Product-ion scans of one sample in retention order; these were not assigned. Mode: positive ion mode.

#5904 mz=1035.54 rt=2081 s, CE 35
387.74 / 151, 605.57 / 203, 615.32 / 137, 652.36 / 290, 668.71 / 219, 711.48 / 457, 712.54 / 212, 727.03 / 416, 728.62 / 149, 729.80 / 451, 814.21 / 360, 821.41 / 256, 873.62 / 507, 874.42 / 889, 891.40 / 801, 922.45 / 510, 936.34 / 355, 951.47 / 679, 962.10 / 749, 973.89 / 274, 994.14 / 999, 1000.06 / 297

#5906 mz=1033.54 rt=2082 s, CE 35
367.07 / 281, 446.53 / 393, 455.45 / 197, 601.27 / 303, 629.57 / 252, 677.78 / 162, 698.51 / 233, 727.68 / 309, 783.36 / 575, 831.32 / 228, 841.14 / 466, 853.39 / 295, 857.81 / 999, 870.84 / 300, 907.93 / 250, 948.63 / 106, 954.23 / 447, 969.14 / 484, 970.36 / 423, 987.28 / 205, 993.32 / 94, 1012.79 / 287

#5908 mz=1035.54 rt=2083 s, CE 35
425.20 / 584, 443.37 / 222, 445.40 / 385, 583.30 / 282, 601.47 / 409, 602.72 / 374, 603.42 / 673, 621.13 / 380, 622.10 / 195, 623.04 / 502, 677.29 / 792, 678.39 / 618, 679.38 / 999, 694.94 / 284, 801.19 / 557, 802.28 / 310, 803.21 / 602, 852.98 / 300, 854.01 / 166, 855.11 / 311, 870.98 / 238, 873.08 / 261

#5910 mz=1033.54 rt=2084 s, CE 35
425.66 / 774, 431.51 / 162, 457.03 / 318, 468.99 / 576, 583.87 / 219, 599.29 / 477, 620.84 / 643, 641.54 / 202, 645.73 / 310, 694.71 / 318, 747.95 / 185, 800.76 / 510, 801.44 / 343, 841.83 / 205, 855.44 / 343, 929.64 / 534, 971.46 / 484, 973.63 / 159, 975.37 / 326, 979.30 / 517, 1001.29 / 999, 1015.01 / 878

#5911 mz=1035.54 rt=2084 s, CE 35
500.40 / 208, 508.51 / 494, 521.15 / 198, 665.08 / 396, 691.23 / 173, 695.48 / 138, 723.60 / 323, 843.26 / 447, 844.34 / 94, 873.91 / 470, 917.70 / 497, 932.74 / 309, 951.14 / 999, 989.65 / 246, 992.02 / 680, 1012.97 / 337

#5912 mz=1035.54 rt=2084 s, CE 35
386.47 / 444, 425.46 / 384, 550.60 / 500, 629.48 / 392, 713.45 / 404, 722.56 / 380, 727.57 / 355, 729.47 / 315, 807.30 / 421, 856.66 / 289, 874.57 / 833, 875.55 / 446, 907.23 / 465, 951.81 / 815, 952.48 / 425, 974.01 / 365, 979.77 / 329, 993.78 / 306, 1005.36 / 331, 1016.60 / 999, 1017.63 / 440, 1019.55 / 346

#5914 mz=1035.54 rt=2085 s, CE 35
425.37 / 547, 443.30 / 235, 445.37 / 553, 601.20 / 504, 602.52 / 267, 603.38 / 852, 620.96 / 555, 622.35 / 245, 623.17 / 447, 676.78 / 328, 677.40 / 598, 678.42 / 579, 679.29 / 999, 694.86 / 222, 697.03 / 199, 801.15 / 679, 802.38 / 423, 803.20 / 568, 853.07 / 384, 855.15 / 265, 870.96 / 318, 873.10 / 298

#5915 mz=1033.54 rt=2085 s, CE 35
424.87 / 263, 445.54 / 564, 475.13 / 273, 600.87 / 199, 601.54 / 482, 621.35 / 218, 676.32 / 848, 677.66 / 329, 683.63 / 441, 801.47 / 581, 843.91 / 646, 864.93 / 189, 868.33 / 287, 869.66 / 347, 903.68 / 709, 943.81 / 489, 947.32 / 238, 948.39 / 248, 950.77 / 265, 987.17 / 999, 989.78 / 387, 993.64 / 547

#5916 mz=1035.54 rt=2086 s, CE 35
445.62 / 341, 446.79 / 459, 509.52 / 445, 569.79 / 719, 603.46 / 288, 640.18 / 619, 680.52 / 324, 692.93 / 456, 757.42 / 703, 791.22 / 418, 809.61 / 779, 810.56 / 790, 843.45 / 273, 844.72 / 387, 873.20 / 393, 891.52 / 377, 930.43 / 567, 951.43 / 384, 960.32 / 799, 991.71 / 999, 1018.53 / 619, 1024.22 / 895

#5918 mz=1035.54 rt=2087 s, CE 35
340.28 / 297, 583.80 / 286, 584.98 / 417, 602.30 / 325, 669.60 / 288, 695.23 / 788, 712.04 / 151, 727.30 / 314, 755.71 / 142, 799.48 / 204, 805.43 / 283, 845.78 / 206, 856.92 / 122, 859.49 / 319, 875.63 / 306, 919.49 / 552, 936.02 / 270, 940.68 / 184, 951.80 / 220, 993.36 / 999, 994.20 / 392, 1019.44 / 216

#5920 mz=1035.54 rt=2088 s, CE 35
425.52 / 407, 443.37 / 214, 445.34 / 596, 583.41 / 257, 601.19 / 424, 602.29 / 245, 603.25 / 999, 621.06 / 434, 622.10 / 195, 623.06 / 442, 677.29 / 961, 678.41 / 513, 679.43 / 999, 694.83 / 259, 697.06 / 243, 800.75 / 267, 801.39 / 427, 802.38 / 351, 803.28 / 598, 855.31 / 213, 870.99 / 231, 873.12 / 266

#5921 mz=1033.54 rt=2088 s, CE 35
365.41 / 126, 423.30 / 170, 443.47 / 220, 620.42 / 334, 655.41 / 112, 730.95 / 90, 735.12 / 292, 854.49 / 114, 858.50 / 282, 863.16 / 216, 868.64 / 119, 873.68 / 114, 888.83 / 999, 939.07 / 128, 951.49 / 325, 952.68 / 126, 965.31 / 180, 987.38 / 211, 989.65 / 217, 993.01 / 198, 997.75 / 258, 1015.67 / 123

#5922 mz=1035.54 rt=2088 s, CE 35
367.33 / 459, 622.98 / 392, 641.34 / 176, 652.64 / 509, 680.61 / 947, 727.56 / 693, 731.12 / 718, 766.43 / 267, 799.17 / 421, 806.84 / 742, 873.39 / 541, 874.78 / 999, 903.98 / 604, 950.25 / 256, 959.59 / 519, 968.49 / 206, 970.61 / 459, 1003.60 / 75, 1016.36 / 893, 1018.55 / 456

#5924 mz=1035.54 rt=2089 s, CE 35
401.37 / 361, 553.17 / 429, 567.36 / 394, 623.36 / 889, 627.20 / 362, 655.55 / 447, 660.62 / 554, 698.70 / 336, 711.07 / 706, 727.34 / 769, 729.32 / 299, 731.19 / 245, 753.40 / 304, 781.01 / 521, 804.90 / 830, 842.47 / 402, 937.82 / 379, 939.57 / 237, 952.47 / 339, 993.58 / 999, 1001.09 / 568, 1019.78 / 489

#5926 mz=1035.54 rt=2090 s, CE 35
424.84 / 242, 425.46 / 471, 443.32 / 277, 444.65 / 176, 445.34 / 520, 583.24 / 232, 601.22 / 463, 602.58 / 348, 603.36 / 950, 621.16 / 496, 622.36 / 240, 623.08 / 417, 677.19 / 999, 678.41 / 472, 679.29 / 783, 694.98 / 233, 801.28 / 415, 802.25 / 283, 803.28 / 670, 853.16 / 253, 871.23 / 216, 873.04 / 188

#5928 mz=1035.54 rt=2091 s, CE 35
580.97 / 162, 623.65 / 183, 642.62 / 242, 650.55 / 277, 652.64 / 151, 693.37 / 425, 711.08 / 167, 712.83 / 229, 727.08 / 309, 780.94 / 424, 793.42 / 395, 869.48 / 566, 873.75 / 618, 874.75 / 705, 892.75 / 473, 923.80 / 406, 951.68 / 179, 991.49 / 456, 992.81 / 377, 998.39 / 193, 1016.65 / 230, 1018.35 / 999

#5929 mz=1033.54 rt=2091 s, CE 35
322.29 / 184, 402.96 / 130, 458.67 / 150, 602.95 / 999, 621.24 / 315, 676.70 / 549, 694.20 / 184, 801.23 / 420, 802.50 / 585, 806.58 / 180, 856.67 / 426, 870.57 / 520, 874.26 / 328, 893.47 / 154, 896.70 / 308, 948.36 / 487, 971.04 / 440, 975.36 / 277, 976.63 / 711, 987.63 / 193, 990.04 / 194, 1014.51 / 190

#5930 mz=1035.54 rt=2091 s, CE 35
308.06 / 154, 553.78 / 225, 561.18 / 411, 563.03 / 737, 626.31 / 280, 665.40 / 715, 671.61 / 130, 695.71 / 330, 709.56 / 208, 713.46 / 999, 727.90 / 182, 729.18 / 346, 806.73 / 536, 845.14 / 367, 875.38 / 853, 891.75 / 205, 893.71 / 258, 907.70 / 231, 963.15 / 180, 989.83 / 214, 991.58 / 246, 1019.62 / 211

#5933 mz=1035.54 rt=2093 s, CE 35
426.84 / 272, 443.77 / 138, 509.67 / 245, 513.29 / 162, 651.29 / 213, 691.61 / 196, 710.53 / 130, 733.68 / 196, 811.30 / 483, 817.05 / 216, 851.27 / 434, 855.43 / 308, 873.35 / 614, 889.67 / 187, 890.48 / 238, 891.80 / 245, 920.72 / 232, 942.62 / 401, 971.30 / 999, 1015.01 / 284, 1016.50 / 674, 1017.35 / 399

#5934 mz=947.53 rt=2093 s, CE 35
423.45 / 117, 442.36 / 89, 443.48 / 478, 600.27 / 320, 601.25 / 643, 602.26 / 104, 604.57 / 99, 608.92 / 172, 620.50 / 424, 621.18 / 180, 682.48 / 150, 745.33 / 125, 779.29 / 121, 783.36 / 157, 785.40 / 103, 799.34 / 287, 800.53 / 771, 801.35 / 999, 861.28 / 128, 862.33 / 106, 925.84 / 154, 928.46 / 167

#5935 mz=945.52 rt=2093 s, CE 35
339.43 / 185, 381.13 / 290, 423.75 / 297, 430.95 / 257, 501.14 / 220, 505.02 / 266, 599.45 / 621, 603.53 / 184, 618.85 / 665, 636.95 / 196, 798.53 / 999, 799.24 / 417, 802.65 / 275, 854.83 / 195, 857.25 / 272, 860.07 / 396, 860.77 / 741, 900.79 / 211, 908.74 / 336, 925.39 / 228, 926.83 / 508, 927.68 / 371

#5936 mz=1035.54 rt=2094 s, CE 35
551.64 / 75, 619.82 / 365, 713.69 / 203, 727.45 / 227, 742.14 / 222, 758.77 / 198, 765.91 / 226, 787.89 / 165, 866.48 / 179, 873.29 / 660, 874.33 / 633, 951.18 / 95, 976.78 / 147, 991.80 / 193, 1017.61 / 268, 1018.34 / 999

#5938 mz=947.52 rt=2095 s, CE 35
423.43 / 137, 441.31 / 186, 442.51 / 125, 443.32 / 396, 599.36 / 185, 600.43 / 144, 601.23 / 570, 607.07 / 92, 608.03 / 54, 609.08 / 109, 619.03 / 297, 620.02 / 162, 621.10 / 422, 637.08 / 68, 638.28 / 56, 639.16 / 63, 783.13 / 69, 784.25 / 55, 785.11 / 71, 799.10 / 615, 800.26 / 632, 801.22 / 999

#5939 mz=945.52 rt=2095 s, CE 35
349.02 / 286, 441.62 / 371, 443.53 / 411, 461.48 / 392, 575.65 / 504, 603.38 / 735, 604.34 / 480, 607.21 / 387, 618.83 / 369, 621.43 / 660, 627.26 / 272, 667.50 / 425, 681.49 / 954, 751.59 / 385, 799.10 / 741, 841.57 / 639, 860.41 / 620, 897.77 / 738, 899.65 / 316, 901.64 / 589, 922.62 / 581, 927.48 / 999

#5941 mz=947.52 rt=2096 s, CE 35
322.98 / 232, 443.33 / 384, 444.27 / 222, 468.65 / 190, 540.38 / 198, 574.24 / 326, 602.36 / 230, 622.04 / 405, 713.43 / 195, 758.33 / 276, 765.54 / 198, 776.27 / 276, 784.98 / 342, 786.30 / 396, 801.39 / 256, 802.18 / 259, 863.45 / 694, 865.72 / 366, 885.22 / 394, 903.66 / 250, 929.31 / 264, 930.53 / 999

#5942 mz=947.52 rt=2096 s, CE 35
273.35 / 510, 341.32 / 344, 368.24 / 385, 443.43 / 704, 601.45 / 686, 622.43 / 380, 623.73 / 272, 640.27 / 378, 641.46 / 321, 681.35 / 839, 689.25 / 298, 730.84 / 339, 749.66 / 277, 772.99 / 465, 787.39 / 326, 802.19 / 999, 803.18 / 539, 885.42 / 285, 891.19 / 320, 896.78 / 381, 920.69 / 591, 928.85 / 280

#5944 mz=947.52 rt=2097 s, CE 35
423.23 / 248, 441.27 / 216, 442.54 / 171, 443.37 / 393, 463.19 / 52, 599.26 / 249, 600.38 / 227, 601.31 / 643, 602.31 / 52, 607.15 / 124, 608.22 / 73, 609.27 / 139, 618.99 / 338, 620.16 / 256, 621.06 / 392, 637.21 / 86, 783.16 / 88, 785.14 / 94, 798.53 / 69, 799.22 / 722, 800.39 / 719, 801.18 / 999

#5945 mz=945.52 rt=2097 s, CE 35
294.00 / 102, 331.23 / 117, 380.26 / 142, 441.47 / 175, 442.43 / 129, 479.49 / 118, 599.43 / 268, 601.48 / 181, 603.22 / 78, 619.19 / 285, 699.76 / 128, 739.66 / 108, 753.28 / 212, 773.55 / 146, 799.03 / 999, 825.46 / 120, 831.92 / 98, 859.40 / 296, 860.54 / 534, 911.68 / 130, 913.46 / 120, 925.79 / 120

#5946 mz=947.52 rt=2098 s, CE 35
315.47 / 280, 443.06 / 257, 453.24 / 305, 514.09 / 250, 602.21 / 767, 619.65 / 214, 621.12 / 790, 675.20 / 292, 729.38 / 206, 785.05 / 240, 797.76 / 265, 801.52 / 133, 802.22 / 999, 802.82 / 304, 819.12 / 204, 831.02 / 325, 843.70 / 192, 862.50 / 202, 863.51 / 311, 901.71 / 164, 904.60 / 281, 915.13 / 242

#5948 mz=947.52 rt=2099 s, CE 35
341.38 / 348, 410.49 / 438, 443.40 / 570, 463.33 / 468, 487.30 / 384, 590.72 / 413, 602.74 / 862, 671.31 / 542, 741.41 / 395, 780.03 / 349, 792.56 / 418, 803.24 / 507, 812.67 / 385, 861.43 / 527, 864.62 / 564, 877.52 / 813, 891.01 / 601, 903.19 / 999, 911.56 / 418, 913.28 / 473, 931.04 / 668, 931.79 / 390

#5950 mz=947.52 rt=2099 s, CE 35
423.35 / 202, 441.32 / 227, 442.55 / 147, 443.35 / 398, 463.09 / 71, 599.32 / 255, 600.67 / 310, 601.40 / 437, 607.19 / 97, 608.13 / 64, 609.13 / 117, 618.39 / 94, 619.11 / 356, 620.25 / 246, 621.18 / 343, 637.09 / 78, 638.98 / 88, 783.22 / 78, 785.07 / 107, 799.13 / 821, 800.27 / 712, 801.16 / 999

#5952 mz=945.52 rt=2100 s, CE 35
364.49 / 168, 441.35 / 305, 443.44 / 198, 461.28 / 142, 573.47 / 142, 579.41 / 329, 587.46 / 153, 598.19 / 183, 599.33 / 575, 603.27 / 457, 619.04 / 393, 650.57 / 203, 667.59 / 417, 713.66 / 145, 799.35 / 999, 814.40 / 422, 859.44 / 365, 860.34 / 413, 882.26 / 245, 901.72 / 170, 924.88 / 199, 927.29 / 597

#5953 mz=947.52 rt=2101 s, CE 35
273.38 / 300, 316.64 / 389, 348.39 / 456, 423.94 / 415, 441.28 / 418, 444.30 / 286, 449.38 / 736, 463.51 / 427, 602.53 / 295, 621.39 / 595, 622.03 / 792, 719.39 / 510, 786.60 / 362, 801.02 / 682, 802.28 / 999, 861.52 / 447, 880.69 / 987, 888.40 / 354, 893.99 / 569, 910.52 / 321, 913.17 / 881, 930.70 / 720

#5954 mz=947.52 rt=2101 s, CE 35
305.31 / 242, 415.26 / 245, 443.61 / 357, 478.79 / 191, 511.20 / 242, 561.59 / 222, 578.10 / 207, 603.21 / 836, 681.77 / 232, 712.45 / 322, 744.16 / 296, 773.21 / 999, 813.54 / 231, 828.36 / 305, 846.99 / 235, 872.72 / 303, 874.53 / 326, 900.65 / 340, 902.74 / 248, 905.65 / 862, 928.93 / 384, 931.20 / 628

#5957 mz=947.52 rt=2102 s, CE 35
441.53 / 162, 442.60 / 174, 443.40 / 374, 539.31 / 155, 571.29 / 237, 583.22 / 215, 601.37 / 611, 621.08 / 999, 623.67 / 196, 687.96 / 180, 739.34 / 188, 771.31 / 143, 800.23 / 233, 801.10 / 532, 833.31 / 214, 861.40 / 433, 862.35 / 180, 901.36 / 178, 910.92 / 150, 928.25 / 154, 929.39 / 443, 932.96 / 138

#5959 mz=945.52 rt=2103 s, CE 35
330.46 / 185, 369.43 / 199, 472.36 / 325, 624.40 / 143, 667.58 / 390, 681.40 / 173, 718.84 / 221, 765.31 / 266, 788.43 / 214, 789.38 / 145, 798.46 / 310, 814.83 / 275, 817.86 / 153, 859.14 / 147, 860.24 / 999, 860.86 / 612, 872.52 / 228, 897.49 / 385, 901.56 / 295, 909.76 / 203, 911.65 / 150, 927.55 / 815

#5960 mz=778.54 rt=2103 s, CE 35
283.95 / 238, 289.30 / 147, 345.27 / 181, 449.28 / 133, 455.31 / 270, 497.72 / 150, 500.53 / 999, 518.45 / 752, 534.29 / 297, 601.67 / 149, 612.80 / 133, 630.42 / 309, 635.75 / 301, 650.51 / 388, 705.21 / 226, 715.07 / 264, 719.46 / 144, 727.22 / 139, 735.25 / 681, 742.42 / 156, 746.62 / 367, 760.39 / 462

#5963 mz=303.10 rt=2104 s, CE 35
139.05 / 37, 168.05 / 189, 169.07 / 22, 186.14 / 15, 213.17 / 18, 241.10 / 103, 247.19 / 206, 260.19 / 12, 269.16 / 95, 270.17 / 17, 271.24 / 23, 273.13 / 16, 275.26 / 20, 284.30 / 16, 285.23 / 19, 288.08 / 999, 289.13 / 77, 303.32 / 51

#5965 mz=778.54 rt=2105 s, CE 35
236.26 / 107, 293.57 / 156, 368.51 / 108, 438.47 / 139, 455.31 / 196, 467.54 / 203, 470.27 / 112, 472.74 / 238, 500.36 / 999, 518.44 / 558, 619.81 / 136, 635.59 / 120, 649.79 / 338, 697.26 / 121, 710.75 / 154, 728.29 / 210, 734.64 / 180, 735.73 / 172, 742.14 / 142, 746.34 / 181, 748.15 / 144, 760.40 / 301

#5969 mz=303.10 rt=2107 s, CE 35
139.06 / 52, 168.04 / 181, 169.16 / 23, 186.18 / 18, 213.17 / 19, 241.14 / 113, 247.14 / 214, 248.32 / 10, 254.22 / 12, 258.17 / 13, 269.07 / 85, 270.18 / 18, 271.17 / 27, 273.26 / 12, 275.19 / 20, 284.43 / 11, 285.31 / 20, 287.34 / 87, 288.14 / 999, 289.26 / 69, 303.18 / 60

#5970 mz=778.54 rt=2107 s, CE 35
491.63 / 152, 496.57 / 174, 500.44 / 999, 511.43 / 181, 518.46 / 821, 551.63 / 147, 567.24 / 176, 595.47 / 296, 615.54 / 148, 618.59 / 231, 624.33 / 307, 634.89 / 185, 650.25 / 311, 674.48 / 289, 680.50 / 160, 681.72 / 157, 707.53 / 185, 744.17 / 299, 746.27 / 395, 760.28 / 971, 760.95 / 206, 769.67 / 234

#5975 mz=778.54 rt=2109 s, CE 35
309.44 / 208, 455.30 / 426, 478.53 / 260, 500.43 / 999, 502.43 / 357, 518.52 / 379, 530.42 / 201, 569.59 / 388, 596.90 / 213, 608.09 / 234, 628.54 / 191, 667.47 / 231, 687.70 / 242, 718.78 / 186, 728.31 / 204, 732.58 / 262, 735.30 / 273, 740.00 / 219, 741.85 / 200, 760.20 / 722, 768.03 / 242, 769.06 / 386

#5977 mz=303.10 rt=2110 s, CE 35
139.05 / 50, 168.05 / 193, 169.04 / 20, 186.13 / 14, 213.32 / 15, 241.20 / 99, 247.14 / 216, 248.32 / 15, 260.23 / 13, 261.24 / 14, 269.17 / 97, 270.17 / 22, 271.23 / 36, 273.21 / 15, 275.19 / 25, 283.26 / 29, 284.37 / 14, 285.33 / 24, 287.34 / 100, 288.15 / 999, 289.25 / 86, 303.24 / 58

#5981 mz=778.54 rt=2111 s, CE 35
317.55 / 264, 342.31 / 214, 452.46 / 303, 455.45 / 492, 468.30 / 230, 498.38 / 237, 500.34 / 999, 502.43 / 335, 518.52 / 630, 572.58 / 224, 587.41 / 222, 591.74 / 306, 616.33 / 240, 634.59 / 644, 635.94 / 263, 637.56 / 556, 728.43 / 616, 732.21 / 214, 734.13 / 411, 759.43 / 229, 760.47 / 301, 761.38 / 241

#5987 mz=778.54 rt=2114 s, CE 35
282.42 / 321, 366.79 / 232, 449.54 / 215, 455.39 / 659, 478.42 / 252, 500.41 / 999, 518.37 / 695, 587.83 / 263, 590.55 / 264, 592.87 / 260, 595.71 / 169, 613.64 / 236, 634.82 / 456, 635.62 / 183, 649.74 / 175, 677.29 / 224, 680.60 / 357, 700.19 / 229, 719.48 / 228, 732.44 / 187, 759.57 / 542, 760.28 / 508

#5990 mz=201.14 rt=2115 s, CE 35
73.99 / 53, 102.12 / 12, 155.05 / 29, 159.13 / 19, 160.07 / 27, 173.22 / 13, 181.13 / 539, 183.06 / 999, 191.90 / 27

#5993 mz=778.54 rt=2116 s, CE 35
314.47 / 79, 329.09 / 72, 387.24 / 98, 455.13 / 110, 473.04 / 90, 490.57 / 72, 495.75 / 90, 498.12 / 168, 500.37 / 999, 518.52 / 390, 587.89 / 93, 595.25 / 133, 630.47 / 106, 636.21 / 175, 648.33 / 135, 659.41 / 78, 717.17 / 159, 720.15 / 80, 722.59 / 96, 728.26 / 181, 742.12 / 157, 760.47 / 557

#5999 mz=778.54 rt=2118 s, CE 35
441.07 / 111, 455.23 / 183, 460.51 / 152, 463.22 / 232, 469.16 / 154, 500.47 / 999, 502.35 / 145, 517.64 / 215, 518.53 / 506, 547.35 / 127, 595.58 / 280, 606.70 / 211, 634.35 / 283, 647.52 / 117, 692.76 / 139, 719.16 / 225, 722.25 / 255, 732.51 / 147, 735.33 / 189, 746.42 / 322, 760.38 / 216, 769.24 / 127

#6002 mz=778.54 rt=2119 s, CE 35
292.33 / 249, 422.94 / 337, 455.39 / 342, 486.54 / 300, 501.38 / 737, 510.00 / 242, 513.12 / 260, 515.50 / 280, 519.25 / 999, 552.36 / 639, 609.53 / 340, 637.57 / 537, 653.17 / 437, 667.69 / 716, 681.54 / 697, 693.90 / 270, 716.31 / 600, 717.66 / 485, 733.47 / 551, 743.84 / 607, 750.73 / 338, 761.36 / 759

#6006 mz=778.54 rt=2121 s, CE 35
363.17 / 129, 386.37 / 139, 442.26 / 135, 455.47 / 120, 478.41 / 168, 500.37 / 293, 518.36 / 999, 538.51 / 129, 544.95 / 220, 557.53 / 446, 610.05 / 190, 630.53 / 143, 634.84 / 158, 635.91 / 145, 700.75 / 118, 714.54 / 331, 717.64 / 408, 719.56 / 149, 720.55 / 155, 728.53 / 120, 742.71 / 254, 760.35 / 667

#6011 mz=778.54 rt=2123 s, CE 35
368.58 / 722, 453.31 / 340, 473.05 / 400, 478.75 / 298, 479.54 / 780, 497.55 / 410, 500.48 / 470, 518.48 / 999, 521.65 / 772, 565.36 / 370, 569.67 / 395, 579.54 / 413, 614.49 / 320, 619.60 / 395, 630.83 / 480, 637.41 / 533, 650.67 / 868, 664.73 / 409, 685.41 / 377, 692.99 / 545, 710.20 / 386, 715.00 / 372

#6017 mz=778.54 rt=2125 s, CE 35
367.07 / 101, 372.90 / 105, 443.07 / 183, 455.29 / 187, 497.12 / 90, 500.61 / 330, 501.77 / 118, 518.41 / 999, 614.46 / 102, 616.81 / 142, 634.57 / 233, 637.61 / 221, 655.39 / 99, 679.58 / 88, 715.32 / 211, 719.20 / 151, 734.52 / 212, 735.45 / 93, 744.62 / 227, 751.13 / 84, 760.37 / 540, 768.03 / 264

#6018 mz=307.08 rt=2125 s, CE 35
151.07 / 11, 169.07 / 339, 249.18 / 227, 251.28 / 55, 259.14 / 79, 264.14 / 13, 279.12 / 999, 289.16 / 75

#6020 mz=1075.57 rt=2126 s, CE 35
403.73 / 276, 508.51 / 633, 590.91 / 328, 637.61 / 245, 725.56 / 966, 766.96 / 999, 859.64 / 79, 901.29 / 92, 910.45 / 339, 928.80 / 226, 990.48 / 645, 998.77 / 253, 999.81 / 470, 1007.73 / 292, 1012.37 / 625, 1055.06 / 358, 1057.46 / 530

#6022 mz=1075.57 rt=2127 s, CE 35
425.50 / 408, 569.03 / 519, 570.06 / 384, 571.05 / 467, 583.41 / 674, 589.17 / 312, 727.20 / 711, 728.23 / 699, 729.11 / 999, 735.14 / 344, 736.13 / 412, 746.61 / 857, 747.24 / 456, 748.01 / 894, 748.97 / 440, 764.98 / 494, 911.00 / 457, 912.02 / 372, 926.56 / 422, 927.29 / 637, 928.13 / 802, 929.02 / 310

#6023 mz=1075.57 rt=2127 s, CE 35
322.42 / 32, 409.36 / 126, 481.09 / 57, 508.03 / 59, 582.25 / 37, 740.43 / 77, 756.58 / 30, 800.29 / 57, 808.51 / 75, 841.72 / 127, 870.24 / 67, 907.64 / 62, 913.00 / 35, 948.26 / 94, 973.59 / 71, 988.68 / 59, 1022.76 / 165, 1026.64 / 92, 1029.28 / 151, 1040.43 / 127, 1044.73 / 149, 1058.27 / 999

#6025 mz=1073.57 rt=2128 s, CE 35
403.40 / 244, 425.17 / 74, 493.31 / 166, 507.26 / 250, 673.75 / 486, 679.67 / 326, 696.79 / 215, 707.61 / 91, 749.93 / 427, 860.12 / 245, 911.76 / 280, 927.32 / 189, 944.88 / 285, 956.62 / 109, 971.52 / 591, 999.84 / 729, 1001.46 / 391, 1029.45 / 244, 1055.35 / 999

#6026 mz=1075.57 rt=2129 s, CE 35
307.22 / 174, 652.11 / 177, 685.07 / 181, 715.83 / 41, 907.02 / 202, 912.36 / 359, 931.49 / 209, 971.48 / 32, 978.98 / 72, 993.22 / 125, 1014.36 / 93, 1031.67 / 56, 1033.83 / 245, 1045.77 / 377, 1059.23 / 999

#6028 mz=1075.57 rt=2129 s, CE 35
425.36 / 489, 568.90 / 378, 570.09 / 259, 571.07 / 335, 583.37 / 455, 589.10 / 297, 727.09 / 441, 728.11 / 462, 729.11 / 999, 730.16 / 371, 734.83 / 219, 735.90 / 321, 746.73 / 770, 747.94 / 896, 749.09 / 492, 764.89 / 246, 765.90 / 352, 910.73 / 338, 911.84 / 262, 926.98 / 483, 928.00 / 807, 929.08 / 286

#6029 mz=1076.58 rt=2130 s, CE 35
389.96 / 204, 423.52 / 309, 425.39 / 731, 471.18 / 581, 509.46 / 216, 572.16 / 353, 646.35 / 328, 729.48 / 545, 833.89 / 999, 896.23 / 260, 929.00 / 179, 940.41 / 674, 951.33 / 263, 1031.40 / 233, 1039.79 / 211, 1040.44 / 308, 1058.36 / 612

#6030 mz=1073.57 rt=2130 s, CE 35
477.61 / 156, 697.30 / 200, 969.48 / 999, 987.25 / 542, 1001.65 / 456

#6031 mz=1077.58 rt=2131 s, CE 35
373.32 / 377, 383.59 / 438, 401.11 / 238, 493.19 / 329, 739.39 / 406, 879.66 / 67, 893.99 / 256, 902.68 / 286, 931.08 / 198, 948.71 / 105, 961.47 / 501, 1015.04 / 999, 1029.25 / 276, 1036.52 / 129, 1059.29 / 892

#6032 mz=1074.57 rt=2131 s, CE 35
643.63 / 999

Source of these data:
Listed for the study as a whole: Medicago truncatula, blank sample
MS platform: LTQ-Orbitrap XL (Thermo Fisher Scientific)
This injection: treatment: 18O-labeled; tissue: shoot; cultivar: Jemalong A17; organism: Medicago truncatula
Study: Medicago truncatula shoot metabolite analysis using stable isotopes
